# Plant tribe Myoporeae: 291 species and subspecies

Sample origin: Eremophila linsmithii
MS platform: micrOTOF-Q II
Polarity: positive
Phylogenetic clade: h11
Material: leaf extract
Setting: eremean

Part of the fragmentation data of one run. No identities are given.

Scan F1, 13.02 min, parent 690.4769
m/z 145.1058 ; intensité 21 | 157.0660 ; intensité 21 | 165.0883 ; intensité 31 | 255.2292 ; intensité 34 | 265.2123 ; intensité 24 | 273.2252 ; intensité 93 | 274.2198 ; intensité 34 | 283.2164 ; intensité 22 | 301.2137 ; intensité 196 | 302.2166 ; intensité 54 | 317.2219 ; intensité 30 | 319.2263 ; intensité 999 | 320.2271 ; intensité 250 | 321.2304 ; intensité 39 | 335.2186 ; intensité 67 | 336.2525 ; intensité 47 | 337.2377 ; intensité 78 | 338.2603 ; intensité 33 | 339.3065 ; intensité 22 | 352.3109 ; intensité 28 | 354.2607 ; intensité 46 | 356.2626 ; intensité 22 | 357.1990 ; intensité 22

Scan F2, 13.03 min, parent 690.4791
m/z 133.1542 ; intensité 20 | 163.1620 ; intensité 21 | 165.0912 ; intensité 21 | 213.1641 ; intensité 22 | 245.2171 ; intensité 22 | 255.2139 ; intensité 51 | 263.1671 ; intensité 24 | 273.2231 ; intensité 64 | 274.2136 ; intensité 25 | 301.2149 ; intensité 288 | 302.2174 ; intensité 31 | 317.2149 ; intensité 39 | 319.2271 ; intensité 999 | 320.2228 ; intensité 224 | 321.2336 ; intensité 43 | 335.2251 ; intensité 29 | 336.2432 ; intensité 24 | 337.2349 ; intensité 90 | 354.2556 ; intensité 78 | 355.2397 ; intensité 24

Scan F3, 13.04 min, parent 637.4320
m/z 69.0686 ; intensité 31 | 105.0682 ; intensité 57 | 109.1016 ; intensité 52 | 119.0868 ; intensité 33 | 131.0846 ; intensité 47 | 135.1163 ; intensité 36 | 143.0841 ; intensité 47 | 145.1011 ; intensité 45 | 149.0981 ; intensité 53 | 149.1307 ; intensité 46 | 157.0989 ; intensité 43 | 159.1146 ; intensité 44 | 161.0950 ; intensité 37 | 161.1288 ; intensité 30 | 173.1310 ; intensité 49 | 175.0732 ; intensité 65 | 175.1473 ; intensité 31 | 185.1293 ; intensité 45 | 189.0894 ; intensité 70 | 189.1615 ; intensité 57 | 191.1416 ; intensité 34 | 199.1476 ; intensité 66 | 213.1627 ; intensité 30 | 219.1344 ; intensité 32 | 245.1511 ; intensité 42 | 245.2281 ; intensité 80 | 246.2215 ; intensité 36 | 255.2096 ; intensité 309 | 256.2132 ; intensité 94 | 273.2217 ; intensité 558 | 274.2266 ; intensité 108 | 283.2036 ; intensité 69 | 301.2150 ; intensité 999 | 302.2199 ; intensité 212 | 319.2256 ; intensité 500 | 320.2334 ; intensité 96

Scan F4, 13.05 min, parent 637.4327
m/z 83.0846 ; intensité 26 | 95.0853 ; intensité 28 | 105.0695 ; intensité 56 | 109.1002 ; intensité 61 | 121.0988 ; intensité 24 | 123.1155 ; intensité 38 | 131.0862 ; intensité 33 | 133.1000 ; intensité 27 | 135.1178 ; intensité 44 | 137.1344 ; intensité 34 | 143.0863 ; intensité 41 | 145.0990 ; intensité 33 | 149.0950 ; intensité 69 | 149.1347 ; intensité 32 | 159.1140 ; intensité 35 | 161.0963 ; intensité 39 | 173.1309 ; intensité 28 | 175.0758 ; intensité 65 | 185.1334 ; intensité 31 | 189.0894 ; intensité 65 | 189.1642 ; intensité 54 | 191.1396 ; intensité 28 | 199.1486 ; intensité 61 | 217.1578 ; intensité 43 | 245.1569 ; intensité 26 | 245.2245 ; intensité 114 | 246.2316 ; intensité 30 | 255.2109 ; intensité 334 | 256.2115 ; intensité 72 | 273.2210 ; intensité 695 | 274.2235 ; intensité 135 | 283.2034 ; intensité 57 | 301.2154 ; intensité 999 | 302.2189 ; intensité 204 | 319.2252 ; intensité 495 | 320.2289 ; intensité 123

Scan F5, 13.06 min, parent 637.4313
m/z 95.0867 ; intensité 25 | 105.0695 ; intensité 38 | 109.1006 ; intensité 47 | 111.1172 ; intensité 26 | 119.0855 ; intensité 35 | 121.1025 ; intensité 26 | 131.0845 ; intensité 43 | 135.1172 ; intensité 27 | 143.0847 ; intensité 34 | 145.0998 ; intensité 41 | 149.0959 ; intensité 62 | 149.1321 ; intensité 32 | 159.1159 ; intensité 26 | 161.0979 ; intensité 34 | 161.1309 ; intensité 31 | 163.1478 ; intensité 26 | 175.0743 ; intensité 44 | 177.0896 ; intensité 32 | 185.1335 ; intensité 25 | 189.0895 ; intensité 78 | 189.1642 ; intensité 57 | 191.1429 ; intensité 25 | 199.1459 ; intensité 67 | 217.1592 ; intensité 36 | 245.1491 ; intensité 37 | 245.2259 ; intensité 114 | 255.2102 ; intensité 331 | 256.2130 ; intensité 60 | 273.2199 ; intensité 640 | 274.2244 ; intensité 133 | 283.2061 ; intensité 43 | 301.2159 ; intensité 999 | 302.2186 ; intensité 189 | 303.2246 ; intensité 29 | 319.2259 ; intensité 433 | 320.2311 ; intensité 103

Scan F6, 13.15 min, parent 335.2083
m/z 81.0691 ; intensité 341 | 83.0505 ; intensité 86 | 93.0708 ; intensité 428 | 95.0835 ; intensité 252 | 97.0663 ; intensité 89 | 99.0115 ; intensité 118 | 105.0680 ; intensité 98 | 107.0876 ; intensité 254 | 109.0265 ; intensité 176 | 109.1051 ; intensité 109 | 119.0824 ; intensité 175 | 121.1007 ; intensité 508 | 122.1050 ; intensité 82 | 123.1186 ; intensité 143 | 127.0376 ; intensité 999 | 128.0373 ; intensité 103 | 133.0984 ; intensité 110 | 135.1167 ; intensité 387 | 139.1086 ; intensité 150 | 143.0733 ; intensité 76 | 145.0436 ; intensité 84 | 145.1013 ; intensité 112 | 147.0818 ; intensité 84 | 147.1184 ; intensité 88 | 151.0771 ; intensité 75 | 159.1165 ; intensité 116 | 161.1073 ; intensité 97 | 163.0753 ; intensité 105 | 169.0829 ; intensité 108 | 175.1452 ; intensité 207 | 179.1040 ; intensité 78 | 185.1329 ; intensité 75 | 189.1586 ; intensité 126 | 191.1451 ; intensité 78 | 197.1102 ; intensité 185 | 217.1645 ; intensité 77

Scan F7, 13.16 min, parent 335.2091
m/z 67.0526 ; intensité 102 | 69.0696 ; intensité 134 | 79.0538 ; intensité 88 | 81.0692 ; intensité 248 | 93.0701 ; intensité 219 | 95.0863 ; intensité 315 | 105.0732 ; intensité 220 | 107.0903 ; intensité 220 | 109.0278 ; intensité 188 | 109.0636 ; intensité 153 | 109.0997 ; intensité 184 | 111.0815 ; intensité 111 | 119.0835 ; intensité 262 | 121.1021 ; intensité 433 | 123.1155 ; intensité 150 | 125.0955 ; intensité 81 | 127.0383 ; intensité 999 | 131.0849 ; intensité 111 | 133.1016 ; intensité 171 | 135.1172 ; intensité 239 | 139.1122 ; intensité 259 | 143.0815 ; intensité 121 | 145.1015 ; intensité 109 | 147.1171 ; intensité 142 | 159.1163 ; intensité 140 | 161.1331 ; intensité 92 | 173.1261 ; intensité 74 | 175.1493 ; intensité 149 | 177.1254 ; intensité 91 | 179.1062 ; intensité 137 | 189.1693 ; intensité 92 | 191.1050 ; intensité 121 | 197.1139 ; intensité 200 | 201.1272 ; intensité 75 | 205.1233 ; intensité 85 | 317.2093 ; intensité 111

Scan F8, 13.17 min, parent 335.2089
m/z 69.0696 ; intensité 102 | 79.0526 ; intensité 115 | 81.0699 ; intensité 228 | 83.0850 ; intensité 96 | 93.0712 ; intensité 199 | 95.0855 ; intensité 284 | 97.0643 ; intensité 96 | 105.0711 ; intensité 147 | 107.0841 ; intensité 124 | 109.0272 ; intensité 120 | 109.0639 ; intensité 64 | 109.0990 ; intensité 88 | 117.0705 ; intensité 66 | 119.0856 ; intensité 207 | 121.0998 ; intensité 356 | 123.1149 ; intensité 78 | 127.0390 ; intensité 999 | 131.0856 ; intensité 74 | 133.1010 ; intensité 114 | 135.1149 ; intensité 215 | 137.0934 ; intensité 72 | 139.1088 ; intensité 102 | 145.0993 ; intensité 95 | 147.1162 ; intensité 172 | 149.1315 ; intensité 90 | 151.0759 ; intensité 69 | 157.1008 ; intensité 99 | 159.1171 ; intensité 88 | 161.1311 ; intensité 90 | 163.1120 ; intensité 76 | 173.1293 ; intensité 72 | 175.1056 ; intensité 65 | 175.1468 ; intensité 195 | 179.1039 ; intensité 97 | 197.1156 ; intensité 144 | 217.1594 ; intensité 120

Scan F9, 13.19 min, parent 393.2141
m/z 67.0555 ; intensité 41 | 83.0435 ; intensité 53 | 95.0486 ; intensité 196 | 95.0825 ; intensité 86 | 113.0982 ; intensité 48 | 119.0865 ; intensité 41 | 121.1030 ; intensité 59 | 123.0461 ; intensité 39 | 123.1196 ; intensité 56 | 124.1191 ; intensité 46 | 133.1048 ; intensité 75 | 134.1049 ; intensité 34 | 135.1077 ; intensité 44 | 147.1222 ; intensité 62 | 173.1308 ; intensité 39 | 175.1449 ; intensité 91 | 191.1420 ; intensité 231 | 201.1247 ; intensité 293 | 203.2297 ; intensité 53 | 209.1369 ; intensité 44 | 219.1398 ; intensité 223 | 220.1381 ; intensité 44 | 245.1585 ; intensité 37 | 251.1694 ; intensité 67 | 251.2278 ; intensité 48 | 255.1450 ; intensité 103 | 293.1892 ; intensité 41 | 297.1682 ; intensité 208 | 302.1798 ; intensité 50 | 315.2013 ; intensité 83 | 376.2589 ; intensité 999 | 377.2560 ; intensité 255

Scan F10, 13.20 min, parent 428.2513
m/z 95.0488 ; intensité 652 | 95.0840 ; intensité 182 | 113.0947 ; intensité 584 | 119.0867 ; intensité 121 | 121.1033 ; intensité 115 | 123.1166 ; intensité 97 | 133.1013 ; intensité 194 | 147.1122 ; intensité 127 | 173.1324 ; intensité 90 | 175.1493 ; intensité 321 | 177.1258 ; intensité 143 | 191.1419 ; intensité 578 | 192.1504 ; intensité 98 | 201.1274 ; intensité 999 | 202.1254 ; intensité 155 | 203.1395 ; intensité 164 | 213.1320 ; intensité 102 | 219.1390 ; intensité 380 | 231.1372 ; intensité 124 | 237.1502 ; intensité 272 | 241.1929 ; intensité 115 | 247.1462 ; intensité 115 | 251.1640 ; intensité 102 | 255.1637 ; intensité 210 | 269.1937 ; intensité 208 | 297.1721 ; intensité 877 | 298.1787 ; intensité 127 | 309.1665 ; intensité 93 | 315.1931 ; intensité 433 | 316.2011 ; intensité 120 | 333.2076 ; intensité 165 | 334.2058 ; intensité 102 | 347.2111 ; intensité 122 | 357.2060 ; intensité 198 | 375.2207 ; intensité 344 | 376.2220 ; intensité 113

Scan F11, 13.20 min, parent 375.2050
m/z 67.0523 ; intensité 291 | 83.0488 ; intensité 730 | 85.0353 ; intensité 71 | 95.0494 ; intensité 999 | 96.0511 ; intensité 114 | 111.0419 ; intensité 80 | 113.0945 ; intensité 83 | 119.0845 ; intensité 156 | 133.0976 ; intensité 171 | 135.0787 ; intensité 68 | 147.0806 ; intensité 77 | 159.1219 ; intensité 75 | 173.1289 ; intensité 134 | 175.0390 ; intensité 71 | 177.1272 ; intensité 87 | 191.1426 ; intensité 228 | 192.1553 ; intensité 67 | 193.1528 ; intensité 66 | 201.1245 ; intensité 698 | 202.1303 ; intensité 147 | 203.1358 ; intensité 66 | 209.1398 ; intensité 60 | 227.1171 ; intensité 63 | 229.1137 ; intensité 72 | 237.1389 ; intensité 75 | 251.1861 ; intensité 75 | 255.1732 ; intensité 59 | 269.1899 ; intensité 72 | 273.1844 ; intensité 64 | 292.2082 ; intensité 60 | 293.1882 ; intensité 75 | 297.1894 ; intensité 64 | 302.1872 ; intensité 109 | 315.1936 ; intensité 302 | 316.2074 ; intensité 66 | 373.2379 ; intensité 63

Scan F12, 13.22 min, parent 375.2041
m/z 67.0541 ; intensité 161 | 83.0488 ; intensité 700 | 95.0488 ; intensité 999 | 95.0849 ; intensité 136 | 96.0525 ; intensité 98 | 107.0773 ; intensité 51 | 109.1015 ; intensité 48 | 113.0925 ; intensité 89 | 119.0897 ; intensité 116 | 133.1016 ; intensité 122 | 149.0929 ; intensité 82 | 157.0947 ; intensité 55 | 159.1212 ; intensité 61 | 163.1483 ; intensité 80 | 175.1501 ; intensité 136 | 177.1248 ; intensité 60 | 183.1110 ; intensité 57 | 191.1418 ; intensité 216 | 192.1468 ; intensité 79 | 193.0774 ; intensité 55 | 193.1576 ; intensité 62 | 199.1114 ; intensité 59 | 201.1256 ; intensité 581 | 201.1828 ; intensité 55 | 202.1357 ; intensité 118 | 213.1210 ; intensité 57 | 219.1367 ; intensité 69 | 241.1272 ; intensité 47 | 241.2136 ; intensité 61 | 255.1671 ; intensité 51 | 269.1918 ; intensité 91 | 287.1971 ; intensité 60 | 297.1927 ; intensité 54 | 302.1830 ; intensité 80 | 315.1981 ; intensité 285 | 375.2072 ; intensité 60

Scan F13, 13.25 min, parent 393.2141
m/z 67.0529 ; intensité 176 | 83.0499 ; intensité 139 | 95.0491 ; intensité 593 | 95.0853 ; intensité 133 | 96.0539 ; intensité 82 | 107.0852 ; intensité 112 | 113.0580 ; intensité 88 | 113.0929 ; intensité 138 | 119.0863 ; intensité 211 | 123.0930 ; intensité 87 | 123.1157 ; intensité 121 | 133.1028 ; intensité 526 | 145.1024 ; intensité 91 | 147.1241 ; intensité 82 | 173.1375 ; intensité 170 | 175.1483 ; intensité 195 | 191.1423 ; intensité 796 | 192.1435 ; intensité 179 | 201.1256 ; intensité 600 | 202.1303 ; intensité 110 | 209.1486 ; intensité 104 | 219.1362 ; intensité 711 | 220.1398 ; intensité 140 | 220.1782 ; intensité 140 | 233.1582 ; intensité 85 | 237.1488 ; intensité 118 | 247.1339 ; intensité 76 | 251.1638 ; intensité 202 | 255.1583 ; intensité 137 | 287.1993 ; intensité 96 | 297.1755 ; intensité 580 | 298.1778 ; intensité 80 | 315.1956 ; intensité 217 | 315.2534 ; intensité 90 | 376.2601 ; intensité 999 | 377.2639 ; intensité 236

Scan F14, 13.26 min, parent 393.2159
m/z 67.0541 ; intensité 144 | 95.0494 ; intensité 736 | 95.0831 ; intensité 133 | 97.1014 ; intensité 69 | 113.0928 ; intensité 130 | 119.0842 ; intensité 236 | 120.0861 ; intensité 66 | 133.1013 ; intensité 566 | 141.0584 ; intensité 101 | 159.1151 ; intensité 128 | 173.1293 ; intensité 161 | 174.1413 ; intensité 67 | 175.1442 ; intensité 284 | 176.1459 ; intensité 70 | 191.1434 ; intensité 999 | 192.1473 ; intensité 296 | 193.1609 ; intensité 95 | 201.1256 ; intensité 701 | 202.1244 ; intensité 94 | 203.1403 ; intensité 122 | 209.1511 ; intensité 226 | 219.1394 ; intensité 580 | 233.1547 ; intensité 71 | 237.1535 ; intensité 136 | 241.1932 ; intensité 110 | 243.1892 ; intensité 65 | 251.1657 ; intensité 149 | 255.1579 ; intensité 217 | 256.1663 ; intensité 72 | 269.1848 ; intensité 83 | 297.1700 ; intensité 611 | 298.1694 ; intensité 89 | 315.1949 ; intensité 170 | 376.2574 ; intensité 807 | 376.3724 ; intensité 72 | 377.2585 ; intensité 280

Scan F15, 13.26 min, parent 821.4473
m/z 83.0554 ; intensité 59 | 113.0962 ; intensité 210 | 119.0836 ; intensité 67 | 142.0659 ; intensité 69 | 175.1493 ; intensité 155 | 177.0629 ; intensité 43 | 201.1239 ; intensité 281 | 203.1365 ; intensité 64 | 205.1643 ; intensité 44 | 237.1486 ; intensité 99 | 255.1630 ; intensité 73 | 257.1931 ; intensité 78 | 269.2076 ; intensité 44 | 287.1968 ; intensité 53 | 297.1747 ; intensité 620 | 298.1800 ; intensité 168 | 309.1682 ; intensité 279 | 310.1651 ; intensité 48 | 315.1870 ; intensité 408 | 315.2754 ; intensité 57 | 316.1977 ; intensité 69 | 323.1795 ; intensité 90 | 324.2343 ; intensité 52 | 333.2025 ; intensité 449 | 334.2116 ; intensité 107 | 357.2101 ; intensité 137 | 358.2077 ; intensité 52 | 375.2147 ; intensité 999 | 376.2158 ; intensité 302 | 393.2281 ; intensité 749 | 393.3300 ; intensité 70 | 394.2233 ; intensité 143 | 411.2412 ; intensité 122 | 412.2562 ; intensité 65 | 433.2589 ; intensité 62 | 550.4641 ; intensité 50

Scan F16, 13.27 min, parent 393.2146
m/z 67.0546 ; intensité 98 | 69.0319 ; intensité 94 | 83.0478 ; intensité 119 | 95.0492 ; intensité 717 | 113.0951 ; intensité 86 | 119.0861 ; intensité 227 | 123.0794 ; intensité 101 | 133.1028 ; intensité 318 | 135.0821 ; intensité 123 | 135.1179 ; intensité 96 | 141.0508 ; intensité 124 | 157.0947 ; intensité 95 | 161.0952 ; intensité 85 | 173.1300 ; intensité 120 | 175.1487 ; intensité 485 | 191.1432 ; intensité 619 | 192.1492 ; intensité 133 | 201.1282 ; intensité 436 | 202.1306 ; intensité 116 | 203.1363 ; intensité 88 | 209.1534 ; intensité 153 | 213.1303 ; intensité 98 | 219.1390 ; intensité 604 | 220.1422 ; intensité 130 | 231.1530 ; intensité 81 | 237.1487 ; intensité 200 | 245.1481 ; intensité 86 | 251.1655 ; intensité 97 | 255.1593 ; intensité 202 | 269.1862 ; intensité 102 | 297.1744 ; intensité 508 | 298.1668 ; intensité 134 | 298.2488 ; intensité 77 | 315.1921 ; intensité 122 | 376.2594 ; intensité 999 | 377.2527 ; intensité 151

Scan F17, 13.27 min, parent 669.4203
m/z 255.2119 ; intensité 28 | 271.2051 ; intensité 36 | 273.2124 ; intensité 78 | 281.1904 ; intensité 34 | 289.2132 ; intensité 29 | 299.2011 ; intensité 122 | 300.2116 ; intensité 26 | 301.2021 ; intensité 29 | 317.2101 ; intensité 999 | 318.2107 ; intensité 210 | 319.2151 ; intensité 52 | 335.2206 ; intensité 288 | 336.2254 ; intensité 55

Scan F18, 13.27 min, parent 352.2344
m/z 67.0527 ; intensité 140 | 79.0533 ; intensité 225 | 81.0700 ; intensité 397 | 83.0842 ; intensité 151 | 93.0706 ; intensité 259 | 95.0848 ; intensité 559 | 105.0687 ; intensité 262 | 107.0841 ; intensité 355 | 109.1018 ; intensité 452 | 119.0868 ; intensité 324 | 121.0999 ; intensité 524 | 123.0799 ; intensité 123 | 123.1198 ; intensité 137 | 131.0851 ; intensité 188 | 133.1009 ; intensité 344 | 135.1158 ; intensité 348 | 145.0995 ; intensité 149 | 147.1175 ; intensité 356 | 149.1332 ; intensité 257 | 151.0741 ; intensité 209 | 157.1014 ; intensité 162 | 159.1194 ; intensité 225 | 161.1314 ; intensité 348 | 171.1167 ; intensité 158 | 173.1330 ; intensité 153 | 175.1132 ; intensité 123 | 189.1310 ; intensité 129 | 197.1313 ; intensité 264 | 201.1271 ; intensité 134 | 213.1600 ; intensité 127 | 253.1909 ; intensité 196 | 255.2073 ; intensité 133 | 271.2057 ; intensité 253 | 281.1890 ; intensité 129 | 299.2019 ; intensité 341 | 317.2093 ; intensité 999

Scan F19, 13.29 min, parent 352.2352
m/z 69.0701 ; intensité 160 | 81.0697 ; intensité 402 | 93.0721 ; intensité 232 | 95.0854 ; intensité 413 | 105.0681 ; intensité 191 | 107.0867 ; intensité 428 | 109.1021 ; intensité 186 | 119.0836 ; intensité 440 | 121.1007 ; intensité 398 | 123.1156 ; intensité 316 | 131.0856 ; intensité 251 | 133.1018 ; intensité 423 | 135.1181 ; intensité 286 | 145.1008 ; intensité 206 | 147.1136 ; intensité 275 | 149.1304 ; intensité 149 | 151.0761 ; intensité 195 | 151.1084 ; intensité 164 | 157.1031 ; intensité 184 | 159.1155 ; intensité 175 | 161.1337 ; intensité 315 | 165.0923 ; intensité 198 | 173.1311 ; intensité 206 | 175.1476 ; intensité 140 | 177.1255 ; intensité 143 | 197.1364 ; intensité 126 | 199.1467 ; intensité 170 | 211.1454 ; intensité 138 | 253.1924 ; intensité 242 | 255.2102 ; intensité 256 | 271.2049 ; intensité 194 | 281.1917 ; intensité 142 | 299.1996 ; intensité 555 | 300.2061 ; intensité 134 | 317.2098 ; intensité 999 | 318.2167 ; intensité 171

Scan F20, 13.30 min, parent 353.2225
m/z 81.0714 ; intensité 404 | 83.0844 ; intensité 169 | 85.0635 ; intensité 175 | 93.0722 ; intensité 385 | 95.0865 ; intensité 571 | 105.0715 ; intensité 239 | 107.0847 ; intensité 517 | 109.1008 ; intensité 431 | 119.0854 ; intensité 361 | 121.0999 ; intensité 478 | 123.1161 ; intensité 312 | 131.0866 ; intensité 257 | 133.1011 ; intensité 381 | 135.0799 ; intensité 148 | 135.1164 ; intensité 333 | 145.1024 ; intensité 143 | 147.1165 ; intensité 480 | 149.0988 ; intensité 152 | 149.1315 ; intensité 265 | 151.0725 ; intensité 212 | 157.1007 ; intensité 216 | 159.1163 ; intensité 391 | 161.1347 ; intensité 439 | 173.1316 ; intensité 181 | 175.1459 ; intensité 173 | 177.1274 ; intensité 163 | 187.1503 ; intensité 154 | 191.1362 ; intensité 170 | 197.1335 ; intensité 211 | 253.1924 ; intensité 281 | 255.2033 ; intensité 179 | 271.2133 ; intensité 148 | 281.1944 ; intensité 218 | 299.2055 ; intensité 425 | 317.2108 ; intensité 999 | 318.2151 ; intensité 272

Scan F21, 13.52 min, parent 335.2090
m/z 67.0533 ; intensité 220 | 69.0669 ; intensité 205 | 79.0535 ; intensité 243 | 81.0712 ; intensité 437 | 91.0535 ; intensité 511 | 93.0693 ; intensité 530 | 95.0842 ; intensité 504 | 105.0693 ; intensité 548 | 107.0851 ; intensité 999 | 109.1001 ; intensité 453 | 111.0807 ; intensité 151 | 117.0694 ; intensité 180 | 119.0848 ; intensité 708 | 121.1006 ; intensité 363 | 123.1147 ; intensité 247 | 129.0700 ; intensité 141 | 131.0849 ; intensité 327 | 133.0993 ; intensité 594 | 135.0791 ; intensité 184 | 135.1159 ; intensité 519 | 143.0880 ; intensité 171 | 145.1012 ; intensité 366 | 147.0813 ; intensité 139 | 147.1163 ; intensité 526 | 149.1347 ; intensité 227 | 151.0726 ; intensité 156 | 157.1018 ; intensité 151 | 159.1163 ; intensité 250 | 161.1305 ; intensité 358 | 165.0889 ; intensité 162 | 171.1164 ; intensité 207 | 173.1316 ; intensité 286 | 191.1038 ; intensité 141 | 197.1344 ; intensité 207 | 253.1943 ; intensité 181 | 299.2003 ; intensité 174

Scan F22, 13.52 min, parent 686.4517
m/z 133.1274 ; intensité 21 | 136.1258 ; intensité 22 | 179.1244 ; intensité 23 | 207.0932 ; intensité 23 | 219.1271 ; intensité 21 | 253.2032 ; intensité 20 | 255.2145 ; intensité 23 | 271.2062 ; intensité 26 | 273.2190 ; intensité 22 | 299.1939 ; intensité 100 | 300.2043 ; intensité 21 | 317.2085 ; intensité 456 | 318.2134 ; intensité 63 | 319.2268 ; intensité 21 | 333.2133 ; intensité 22 | 335.2183 ; intensité 999 | 336.2232 ; intensité 237 | 337.2287 ; intensité 49 | 352.2436 ; intensité 59 | 535.1911 ; intensité 24

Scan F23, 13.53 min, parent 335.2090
m/z 67.0537 ; intensité 244 | 69.0692 ; intensité 238 | 79.0556 ; intensité 246 | 81.0694 ; intensité 782 | 91.0563 ; intensité 575 | 93.0700 ; intensité 665 | 95.0851 ; intensité 756 | 105.0701 ; intensité 563 | 107.0855 ; intensité 999 | 109.0615 ; intensité 224 | 109.1000 ; intensité 652 | 117.0691 ; intensité 401 | 119.0847 ; intensité 875 | 121.0631 ; intensité 211 | 121.0997 ; intensité 631 | 123.0796 ; intensité 200 | 123.1179 ; intensité 240 | 131.0855 ; intensité 583 | 133.1020 ; intensité 592 | 135.1170 ; intensité 569 | 145.1010 ; intensité 567 | 147.0795 ; intensité 210 | 147.1163 ; intensité 588 | 149.1320 ; intensité 265 | 151.0751 ; intensité 270 | 157.1003 ; intensité 200 | 159.1148 ; intensité 590 | 161.1327 ; intensité 355 | 171.1188 ; intensité 209 | 173.1297 ; intensité 288 | 187.1484 ; intensité 204 | 197.1311 ; intensité 401 | 211.1466 ; intensité 218 | 253.1920 ; intensité 224 | 271.2042 ; intensité 176 | 299.1971 ; intensité 272

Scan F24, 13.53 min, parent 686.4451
m/z 109.1038 ; intensité 35 | 175.0823 ; intensité 26 | 181.1314 ; intensité 22 | 203.1478 ; intensité 20 | 213.1596 ; intensité 25 | 219.1348 ; intensité 20 | 255.2158 ; intensité 48 | 273.2154 ; intensité 25 | 299.1928 ; intensité 104 | 300.2126 ; intensité 30 | 315.1873 ; intensité 28 | 317.2113 ; intensité 396 | 318.2120 ; intensité 75 | 319.2205 ; intensité 22 | 333.2140 ; intensité 22 | 335.2232 ; intensité 999 | 336.2220 ; intensité 234 | 352.2488 ; intensité 76 | 381.2137 ; intensité 20

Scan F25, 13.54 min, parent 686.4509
m/z 81.0691 ; intensité 23 | 135.1175 ; intensité 23 | 145.1027 ; intensité 38 | 151.1369 ; intensité 23 | 175.1565 ; intensité 30 | 191.1100 ; intensité 25 | 254.1863 ; intensité 22 | 255.2189 ; intensité 37 | 273.2126 ; intensité 26 | 289.1989 ; intensité 22 | 299.2047 ; intensité 99 | 300.2003 ; intensité 39 | 317.2101 ; intensité 417 | 318.2157 ; intensité 70 | 335.2214 ; intensité 999 | 336.2215 ; intensité 359 | 337.2272 ; intensité 39 | 352.2531 ; intensité 27 | 352.2845 ; intensité 30

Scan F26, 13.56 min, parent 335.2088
m/z 69.0704 ; intensité 234 | 79.0528 ; intensité 264 | 81.0697 ; intensité 817 | 83.0841 ; intensité 262 | 91.0535 ; intensité 580 | 93.0697 ; intensité 603 | 95.0855 ; intensité 490 | 97.0664 ; intensité 206 | 105.0712 ; intensité 338 | 107.0854 ; intensité 923 | 109.1005 ; intensité 624 | 117.0709 ; intensité 278 | 119.0856 ; intensité 999 | 121.1010 ; intensité 758 | 131.0854 ; intensité 357 | 133.1003 ; intensité 714 | 135.0801 ; intensité 226 | 135.1167 ; intensité 650 | 137.0982 ; intensité 258 | 143.0825 ; intensité 232 | 145.1004 ; intensité 540 | 147.1174 ; intensité 509 | 149.1323 ; intensité 320 | 151.0710 ; intensité 241 | 157.0976 ; intensité 303 | 159.1165 ; intensité 387 | 161.1353 ; intensité 294 | 165.0890 ; intensité 196 | 173.1351 ; intensité 358 | 177.0880 ; intensité 238 | 183.1140 ; intensité 271 | 191.1090 ; intensité 187 | 197.1385 ; intensité 271 | 211.1467 ; intensité 198 | 253.1931 ; intensité 260 | 299.1987 ; intensité 233

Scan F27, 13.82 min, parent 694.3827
m/z 81.0695 ; intensité 84 | 83.0837 ; intensité 64 | 111.1264 ; intensité 69 | 123.1125 ; intensité 82 | 135.1181 ; intensité 65 | 143.1006 ; intensité 60 | 145.0478 ; intensité 174 | 163.0592 ; intensité 341 | 163.1394 ; intensité 68 | 165.1278 ; intensité 58 | 177.1720 ; intensité 85 | 179.1517 ; intensité 53 | 261.2196 ; intensité 781 | 261.3000 ; intensité 70 | 262.2312 ; intensité 195 | 327.2204 ; intensité 66 | 335.2549 ; intensité 144 | 353.2670 ; intensité 999 | 354.2699 ; intensité 440 | 355.2971 ; intensité 65 | 359.2193 ; intensité 161

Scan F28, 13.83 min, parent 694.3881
m/z 85.0244 ; intensité 56 | 91.0377 ; intensité 101 | 109.1021 ; intensité 49 | 111.1182 ; intensité 43 | 119.0853 ; intensité 55 | 123.1102 ; intensité 49 | 127.0370 ; intensité 43 | 145.0490 ; intensité 72 | 161.1279 ; intensité 65 | 163.0594 ; intensité 447 | 163.1511 ; intensité 49 | 164.0710 ; intensité 81 | 175.1438 ; intensité 43 | 205.1746 ; intensité 49 | 233.2601 ; intensité 75 | 243.1697 ; intensité 40 | 243.2058 ; intensité 234 | 244.2155 ; intensité 48 | 261.2205 ; intensité 782 | 262.2240 ; intensité 212 | 315.2681 ; intensité 52 | 323.2470 ; intensité 40 | 335.2516 ; intensité 107 | 347.1093 ; intensité 37 | 353.2659 ; intensité 999 | 353.4344 ; intensité 42 | 354.2713 ; intensité 276 | 359.2101 ; intensité 89

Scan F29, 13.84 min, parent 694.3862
m/z 91.0358 ; intensité 95 | 108.0847 ; intensité 41 | 109.0999 ; intensité 96 | 123.1171 ; intensité 36 | 127.0343 ; intensité 39 | 145.0470 ; intensité 111 | 147.1151 ; intensité 40 | 149.1352 ; intensité 87 | 163.0582 ; intensité 326 | 163.1548 ; intensité 33 | 163.2094 ; intensité 38 | 164.0773 ; intensité 45 | 173.1638 ; intensité 36 | 179.1413 ; intensité 43 | 187.1579 ; intensité 39 | 217.1458 ; intensité 41 | 243.2135 ; intensité 162 | 261.2221 ; intensité 732 | 262.2236 ; intensité 162 | 262.2844 ; intensité 35 | 263.2362 ; intensité 37 | 311.2179 ; intensité 52 | 335.2484 ; intensité 180 | 336.2589 ; intensité 56 | 337.2075 ; intensité 33 | 347.2082 ; intensité 41 | 353.2668 ; intensité 999 | 354.2710 ; intensité 362 | 498.3034 ; intensité 39

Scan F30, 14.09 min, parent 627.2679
m/z 243.2052 ; intensité 863 | 258.1573 ; intensité 863 | 275.1624 ; intensité 999 | 284.2219 ; intensité 923 | 609.4761 ; intensité 756
